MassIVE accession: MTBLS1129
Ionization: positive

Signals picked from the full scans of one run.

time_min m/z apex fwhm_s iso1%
10.60 780.832 5.1e4 1 -
10.60 784.580 1.2e6 2 32
10.60 214.918 3.1e5 2 -
10.60 794.592 1.1e5 2 -
10.60 255.945 9.7e4 2 -
10.60 778.549 7.5e4 1 53
10.60 792.569 7.2e4 2 32
10.60 834.598 7.2e4 2 -
10.60 844.531 6.8e4 2 -
10.60 779.552 6.6e4 1 48
10.60 239.966 5.3e4 2 -
10.60 344.873 5.2e4 1 -
10.60 786.881 4.8e4 2 -
10.60 703.844 4.5e4 2 -
10.61 760.581 7.3e6 2 35
10.61 758.567 3.7e6 2 37
10.61 786.600 2.5e6 2 36
10.61 703.572 1.7e6 2 35
10.61 399.772 4.4e5 2 37
10.61 371.264 3.4e5 2 41
10.61 478.327 3.4e5 2 24
10.61 746.594 3.1e5 2 35
10.61 732.555 2.8e5 2 32
10.61 760.863 2.6e5 2 10
10.61 398.765 2.3e5 2 45
10.61 744.582 2.3e5 2 -
10.61 412.778 1.7e5 2 44
10.61 504.344 1.4e5 2 23
10.61 734.565 1.3e5 2 22
10.61 758.844 1.2e5 2 -
10.61 184.072 9.8e4 2 -
10.61 745.598 8.7e4 2 -
10.61 724.521 8.7e4 2 -
10.61 750.540 8.6e4 2 50
10.61 411.770 7.8e4 2 48
10.61 319.194 7.6e4 2 19
10.61 731.604 6.9e4 2 -
10.61 814.676 6.4e4 2 -
10.61 321.210 6.3e4 2 18
10.61 751.539 6.1e4 2 -
